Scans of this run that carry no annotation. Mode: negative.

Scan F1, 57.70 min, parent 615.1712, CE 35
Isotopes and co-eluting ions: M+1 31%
	305.1191/2
	307.1637/22
	325.1171/9
	349.2761/9
	367.2017/2
	389.2501/4
	425.0970/15
	427.1813/46
	451.1212/22
	469.1639/100
	471.1380/92
	509.1835/18
	513.1741/21
	553.1896/16
	571.1540/7

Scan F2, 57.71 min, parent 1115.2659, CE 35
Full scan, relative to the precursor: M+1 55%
	823.1451/3
	907.3263/3
	967.2787/2
	993.6340/15
	1027.0608/100
	1070.4321/6
	1071.1311/31
	1082.7393/4
	1097.1172/18

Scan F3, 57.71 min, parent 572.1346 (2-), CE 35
	187.0390/3
	269.2517/4
	307.1863/5
	427.1753/11
	453.1658/2
	471.1893/59
	472.1914/7
	473.1826/4
	495.1466/7
	513.1632/2
	527.1966/3
	539.0632/19
	540.1969/3
	551.1945/4
	587.2262/15
	588.2894/2
	605.2181/100
	606.1736/11
	629.2293/13
	631.1633/7
	673.0761/21
	674.1031/4
	981.0052/3

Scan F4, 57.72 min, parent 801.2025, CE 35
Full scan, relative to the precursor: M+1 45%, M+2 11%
	285.0564/4
	665.1177/17
	771.1691/67
	783.1777/100

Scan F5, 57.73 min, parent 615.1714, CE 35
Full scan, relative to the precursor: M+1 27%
	307.2005/19
	325.2343/8
	349.2778/7
	389.2311/4
	425.1240/12
	427.2083/52
	451.2382/23
	469.1859/100
	471.2244/98
	509.2220/20
	513.2114/27
	553.1943/16
	571.2957/6
	597.0471/3

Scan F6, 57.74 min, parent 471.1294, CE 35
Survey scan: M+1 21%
	145.0051/6
	162.9982/53
	289.0861/2
	307.1053/100
	325.1024/43
	427.1735/29

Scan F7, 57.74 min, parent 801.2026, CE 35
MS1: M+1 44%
	285.1447/4
	483.2267/3
	665.2496/15
	771.1820/67
	783.1363/100

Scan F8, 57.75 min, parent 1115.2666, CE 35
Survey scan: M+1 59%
	985.2371/2
	1027.1145/100
	1070.5627/12
	1071.3402/13

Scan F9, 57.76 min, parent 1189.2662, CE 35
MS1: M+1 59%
	539.1339/2
	1145.0712/100

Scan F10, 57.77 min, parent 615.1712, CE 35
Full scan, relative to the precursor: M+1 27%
	307.1489/18
	325.1683/8
	349.1393/11
	389.1752/6
	425.2148/14
	427.2800/46
	451.2476/19
	469.1878/100
	471.1545/97
	509.1592/19
	513.0992/26
	543.2964/2
	553.2617/15
	571.0538/7

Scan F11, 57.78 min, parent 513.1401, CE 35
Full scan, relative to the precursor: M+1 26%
	162.9724/50
	164.0623/25
	325.1945/8
	326.2133/6
	349.1013/74
	350.2294/100
	368.1448/3
	469.4906/12
	470.2661/51
	496.3415/5

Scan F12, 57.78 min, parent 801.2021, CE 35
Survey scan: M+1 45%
	285.1357/3
	665.1734/18
	666.1574/13
	771.1551/29
	772.2292/64
	783.2287/59
	784.2036/100

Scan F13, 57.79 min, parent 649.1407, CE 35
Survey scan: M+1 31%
	253.9634/8
	255.0980/3
	271.2548/3
	272.1274/28
	273.2122/5
	313.2512/3
	375.4279/6
	415.0767/3
	490.2785/2
	491.1783/3
	516.1743/7
	517.1317/4
	545.2425/7
	546.2110/14
	547.2288/13
	563.1365/2
	587.2676/6
	588.4003/4
	589.2136/6
	602.2699/2
	604.1642/3
	605.2514/100
	610.8593/6
	617.3967/2
	630.2462/10
	631.2520/15

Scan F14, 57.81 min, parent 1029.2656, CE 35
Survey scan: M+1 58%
	985.1002/100

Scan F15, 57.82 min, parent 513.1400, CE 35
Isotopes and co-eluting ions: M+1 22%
	163.0509/74
	164.0270/23
	186.9568/4
	307.1442/3
	325.1248/8
	326.2043/7
	349.1697/100
	350.2017/95
	366.9947/3
	368.1549/3
	469.1987/23
	470.2912/48
	492.1738/6
	496.2333/2

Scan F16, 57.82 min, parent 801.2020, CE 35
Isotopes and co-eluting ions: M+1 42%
	285.1313/4
	665.1370/15
	666.1641/13
	771.2068/35
	772.2143/61
	783.2112/64
	784.1725/100

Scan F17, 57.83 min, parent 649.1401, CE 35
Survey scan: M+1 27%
	254.1242/15
	271.0737/4
	272.1852/35
	273.1855/5
	313.0627/4
	375.1977/12
	376.3442/4
	417.1992/4
	490.2671/3
	516.1954/9
	519.1736/6
	538.1504/2
	545.4827/6
	546.4312/14
	547.2927/16
	562.8056/7
	586.6289/4
	588.2191/10
	589.1491/6
	603.2092/4
	605.1722/100
	607.2003/2
	611.4706/2
	612.7064/4
	617.1573/3
	626.9827/3
	630.0640/6
	631.3143/10

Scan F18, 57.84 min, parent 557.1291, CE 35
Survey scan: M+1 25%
	473.1263/3
	513.1530/10
	514.1317/45
	515.2583/100

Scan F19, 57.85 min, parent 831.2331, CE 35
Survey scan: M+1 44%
	607.4866/2
	654.4699/7
	655.5350/2
	787.2952/100
	812.5165/2
	813.3198/4

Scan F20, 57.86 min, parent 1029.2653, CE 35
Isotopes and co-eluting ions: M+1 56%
	985.2374/100

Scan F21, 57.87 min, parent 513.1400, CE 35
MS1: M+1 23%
	162.9772/52
	164.1118/24
	187.0242/2
	325.1916/5
	326.1108/6
	349.1526/67
	350.2394/100
	368.2768/3
	410.1985/2
	469.1328/8
	470.1755/62
	495.9468/3

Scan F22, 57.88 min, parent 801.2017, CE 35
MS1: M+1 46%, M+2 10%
	285.0440/4
	483.4170/2
	665.1816/20
	666.2322/14
	771.1801/33
	772.1838/67
	783.3184/76
	784.2039/100

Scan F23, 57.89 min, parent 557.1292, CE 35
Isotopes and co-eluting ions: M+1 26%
	349.2222/2
	471.1544/4
	513.1439/100

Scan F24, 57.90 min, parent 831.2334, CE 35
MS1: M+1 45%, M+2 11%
	654.4557/7
	655.4862/4
	786.6971/14
	787.2992/100
	813.2632/4

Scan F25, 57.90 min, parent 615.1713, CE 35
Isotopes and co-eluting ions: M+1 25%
	307.1292/13
	308.2177/14
	325.1772/7
	326.1651/5
	349.0444/6
	350.2418/10
	389.2473/5
	390.2458/5
	425.1286/4
	426.1910/14
	427.2296/24
	428.2209/46
	451.1454/15
	452.1562/22
	469.1833/54
	470.1849/95
	471.2432/39
	472.1242/100
	509.4131/7
	510.2783/19
	513.1780/9
	514.1172/26
	521.7011/3
	543.5579/3
	553.3162/6
	554.2096/25
	572.1271/9
	598.2713/6

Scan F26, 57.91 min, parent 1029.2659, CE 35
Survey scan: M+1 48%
	821.4135/2
	943.0898/2
	985.1759/100

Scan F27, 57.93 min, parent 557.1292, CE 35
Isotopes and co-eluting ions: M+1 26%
	471.1868/4
	513.1303/100

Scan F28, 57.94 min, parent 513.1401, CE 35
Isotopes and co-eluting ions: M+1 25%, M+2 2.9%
	163.0227/36
	186.9685/3
	325.1678/5
	349.1485/100
	367.1821/3
	469.2608/36

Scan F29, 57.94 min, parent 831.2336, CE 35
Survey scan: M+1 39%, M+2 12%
	587.1898/2
	607.3224/3
	654.2519/8
	655.4570/4
	787.1479/100
	812.4118/2
	813.3582/3

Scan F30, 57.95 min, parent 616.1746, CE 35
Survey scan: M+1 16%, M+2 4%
	307.1374/16
	308.1560/14
	325.1998/6
	326.1038/6
	349.1915/3
	350.1140/8
	389.1790/2
	390.2549/4
	425.0795/11
	426.1183/8
	427.2529/25
	428.1996/58
	451.1932/11
	452.1675/18
	469.1628/34
	470.2038/100
	471.4083/40
	472.1442/93
	509.3724/4
	510.1970/23
	513.1711/6
	514.1646/32
	521.7262/5
	543.7947/3
	554.1693/36
	572.2370/7
	584.6791/3
	598.2436/6

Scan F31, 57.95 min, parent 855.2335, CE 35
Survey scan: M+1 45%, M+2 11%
	268.9894/2
	443.1961/2
	515.2054/4
	544.9925/4
	546.6846/3
	569.1888/5
	583.2267/3
	585.3666/3
	587.1458/7
	638.4677/3
	647.1401/4
	678.6112/5
	711.1147/5
	767.1393/23
	769.3805/4
	775.6821/2
	810.5228/11
	811.2324/100
	819.1301/3
	825.3848/3
	833.0214/6
	837.0594/14

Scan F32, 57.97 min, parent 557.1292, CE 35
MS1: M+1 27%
	349.2020/2
	471.1937/3
	513.1053/100

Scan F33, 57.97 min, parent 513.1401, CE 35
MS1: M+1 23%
	162.9743/51
	325.1557/8
	349.1415/100
	367.0814/3
	469.2148/43
	494.9822/2

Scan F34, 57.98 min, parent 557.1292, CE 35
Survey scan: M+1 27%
	471.1321/3
	513.1263/100
	514.0463/3

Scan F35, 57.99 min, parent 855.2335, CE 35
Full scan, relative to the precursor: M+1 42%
	499.1374/2
	520.5320/3
	563.2007/3
	587.1143/5
	605.2372/3
	611.3714/2
	679.5024/3
	711.2889/3
	721.4608/2
	734.9521/2
	767.2000/9
	769.7003/3
	781.2700/2
	793.0554/2
	811.0883/100
	813.3317/3
	837.3195/5

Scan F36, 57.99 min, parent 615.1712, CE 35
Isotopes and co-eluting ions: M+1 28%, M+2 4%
	307.1863/17
	308.1522/13
	325.0863/5
	326.1423/8
	349.1884/6
	350.1705/6
	389.0098/3
	390.2069/3
	425.2957/5
	426.2039/9
	427.1920/17
	428.1836/44
	451.1223/7
	452.2260/23
	469.1630/30
	470.2296/100
	471.3126/34
	472.1149/89
	509.7231/8
	510.4260/13
	513.0614/7
	514.1693/30
	543.7800/7
	554.2619/27
	564.7068/3
	572.1447/10
	593.6807/8
	598.1872/4

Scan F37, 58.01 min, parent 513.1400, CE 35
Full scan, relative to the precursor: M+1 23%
	163.0444/42
	186.9989/3
	325.1418/6
	349.1174/100
	367.1246/2
	469.1557/34
	495.1672/3

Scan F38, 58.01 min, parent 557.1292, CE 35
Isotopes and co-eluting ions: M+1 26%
	471.2349/3
	513.0884/100
	514.1557/6

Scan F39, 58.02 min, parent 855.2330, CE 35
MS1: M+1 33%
	587.3290/5
	605.2648/2
	627.2874/3
	678.5010/2
	767.1904/7
	794.3667/4
	811.1551/100
	836.9674/11

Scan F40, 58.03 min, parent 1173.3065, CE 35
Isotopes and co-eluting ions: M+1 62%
	1128.4834/5
	1129.2432/100

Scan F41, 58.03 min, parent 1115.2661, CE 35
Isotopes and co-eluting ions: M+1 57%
	985.6390/3
	1028.1372/100
	1029.8267/2
	1071.9067/25
	1097.3215/2

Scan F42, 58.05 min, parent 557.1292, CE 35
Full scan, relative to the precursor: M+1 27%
	471.0957/3
	513.1264/100
	514.1542/12

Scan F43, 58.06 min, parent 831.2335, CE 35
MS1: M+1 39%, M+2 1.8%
	587.2747/2
	789.1851/100
	814.4199/3

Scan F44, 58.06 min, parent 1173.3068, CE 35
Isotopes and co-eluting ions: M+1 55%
	1086.7594/2
	1129.1262/100

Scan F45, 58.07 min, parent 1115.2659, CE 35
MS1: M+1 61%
	756.3611/3
	1027.4502/12
	1028.2098/100
	1030.1281/4
	1071.6528/21
	1097.6349/3

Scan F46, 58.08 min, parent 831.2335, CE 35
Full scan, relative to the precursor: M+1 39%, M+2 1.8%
	325.2468/2
	368.2451/2
	386.3702/2
	518.1884/2
	522.2720/3
	559.8160/4
	595.4559/3
	596.1531/3
	611.4487/3
	637.2974/19
	638.7857/4
	651.4077/8
	653.5112/5
	655.4831/41
	656.4476/22
	709.9401/3
	734.2085/4
	769.2005/4
	770.5960/10
	785.5111/3
	786.2191/2
	787.5701/31
	788.3318/100
	800.4396/2
	804.4028/3
	810.4079/3
	813.4000/27
	814.2787/26

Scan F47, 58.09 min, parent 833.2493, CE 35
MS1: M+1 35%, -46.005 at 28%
	656.6188/2
	657.6669/2
	788.7352/24
	789.3370/100
	814.3972/2
	815.3679/2

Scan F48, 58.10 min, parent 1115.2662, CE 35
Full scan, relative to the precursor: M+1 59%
	659.0469/2
	984.8252/3
	1027.1940/100
	1028.5854/5
	1070.9609/17

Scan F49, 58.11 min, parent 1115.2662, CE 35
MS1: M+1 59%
	677.2632/3
	986.2217/3
	1028.0486/100
	1029.8328/4
	1071.5663/17
	1072.2695/12

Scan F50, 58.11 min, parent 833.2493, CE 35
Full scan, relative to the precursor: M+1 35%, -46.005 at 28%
	657.3094/7
	748.2227/2
	758.2559/3
	789.6687/39
	790.3003/100
	804.4977/3
	815.4598/11
	816.2535/2

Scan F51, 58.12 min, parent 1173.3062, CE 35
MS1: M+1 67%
	965.1967/3
	1128.5605/6
	1129.2423/100

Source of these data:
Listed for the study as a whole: Petroselinum crispum, blank sample
Mass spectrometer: LTQ-FT (Thermo Fisher Scientific)
This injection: cultivar: Paramount; treatment: greenhouse grown; organism: Petroselinum crispum; tissue: shoot
Dataset: LC-MS analysis of parsley
Accession: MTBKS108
